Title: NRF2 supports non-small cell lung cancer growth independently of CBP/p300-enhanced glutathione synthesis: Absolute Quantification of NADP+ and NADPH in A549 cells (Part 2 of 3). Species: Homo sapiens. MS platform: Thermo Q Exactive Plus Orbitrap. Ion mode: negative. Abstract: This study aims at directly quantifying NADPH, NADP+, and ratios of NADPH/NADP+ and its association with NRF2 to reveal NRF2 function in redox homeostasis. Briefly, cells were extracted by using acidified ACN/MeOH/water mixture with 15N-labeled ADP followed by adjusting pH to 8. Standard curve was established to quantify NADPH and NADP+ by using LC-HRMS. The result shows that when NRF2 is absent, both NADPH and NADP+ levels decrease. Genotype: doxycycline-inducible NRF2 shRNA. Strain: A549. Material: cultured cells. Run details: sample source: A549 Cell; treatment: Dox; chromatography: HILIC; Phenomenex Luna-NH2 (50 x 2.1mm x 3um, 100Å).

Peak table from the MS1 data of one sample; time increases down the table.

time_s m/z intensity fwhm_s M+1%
53 315.983 9.8e4 11 -
53 183.014 7.3e4 9 -
53 61.989 1.9e6 3 -
53 561.993 7.4e4 5 -
53 140.991 1.1e5 5 -
53 404.959 1.1e5 13 -
53 365.267 1.1e5 4 -
53 495.299 8.0e4 2 -
53 509.968 7.2e4 6 -
53 219.999 6.4e4 4 -
53 444.950 6.2e4 5 -
54 89.025 7.7e5 2 -
54 360.933 2.6e5 13 -
54 225.100 1.3e5 4 -
54 502.949 9.8e4 4 -
54 69.010 9.6e4 7 -
54 516.951 7.7e4 3 -
54 427.965 7.4e4 10 -
54 501.982 6.5e4 7 -
54 344.958 6.0e5 17 9
54 442.936 2.3e5 11 -
54 152.003 2.0e5 8 -
54 254.091 1.3e5 11 -
54 412.946 1.3e5 11 -
54 144.025 1.2e5 12 -
54 503.005 1.0e5 13 -
54 214.145 1.0e5 3 -
54 564.932 9.9e4 6 -
54 397.987 7.7e4 16 -
54 217.017 7.4e4 2 -
54 358.946 7.3e4 5 -
54 352.946 7.2e4 5 -
54 664.984 6.6e4 2 -
54 339.200 6.1e4 9 -
54 87.009 1.9e6 2 -
54 141.034 2.8e5 8 -
54 216.992 2.6e5 27 -
54 466.954 1.7e5 15 -
54 314.969 1.2e5 4 -
54 60.020 1.0e5 2 -
54 434.948 8.1e4 8 -
54 419.978 7.7e4 4 -
54 140.009 7.6e4 5 -
55 172.081 4.4e5 10 -
55 622.917 1.1e5 6 -
55 480.986 8.8e4 8 -
55 362.988 7.6e4 9 -
55 222.000 7.5e4 5 -
55 159.993 1.4e5 17 -
55 156.984 2.1e5 7 -
56 89.025 1.7e6 2 -
56 60.020 7.4e4 2 -
56 268.117 4.6e5 12 -
56 128.036 1.6e5 2 -
56 494.963 1.0e5 8 -
56 144.973 9.3e4 3 -
56 290.099 7.1e4 8 -
56 129.046 6.8e4 18 -
56 71.021 6.6e4 19 -
57 154.038 1.1e5 16 -
57 203.023 1.4e5 21 -
57 325.185 1.2e5 15 -
57 350.120 9.6e4 6 -
57 219.999 7.2e4 5 -
57 202.126 6.9e4 7 -
57 254.968 4.5e5 23 -
57 85.005 4.5e5 14 -
57 294.961 3.2e5 18 -
57 156.985 2.2e5 6 -
57 235.084 1.7e5 6 -
57 105.046 1.6e5 19 -
57 126.020 1.1e5 5 -
57 214.145 1.0e5 3 -
57 264.953 6.4e4 10 -
57 201.026 8.9e5 27 -
57 262.955 7.0e5 16 -
57 73.030 5.5e5 8 -
57 216.995 2.5e5 15 -
57 278.929 2.1e5 12 -
57 301.167 1.9e5 3 -
57 199.171 1.3e5 22 -
57 337.237 8.9e4 14 -
57 284.091 8.9e4 9 -
58 197.029 2.9e5 7 -
58 141.039 1.0e5 3 -
58 61.021 9.2e4 2 -
58 136.992 7.8e4 11 -
58 96.960 6.3e4 6 -
58 121.030 2.6e5 22 -
58 172.082 4.7e5 11 -
58 235.182 4.6e5 18 22
58 83.025 1.8e5 12 -
58 143.991 1.7e5 5 -
58 216.989 9.8e4 7 -
58 352.946 8.4e4 6 -
58 236.166 7.3e4 3 -
58 569.334 7.1e4 6 -
58 477.287 6.3e4 5 -
59 156.985 2.2e5 9 -
59 108.007 1.9e5 21 -
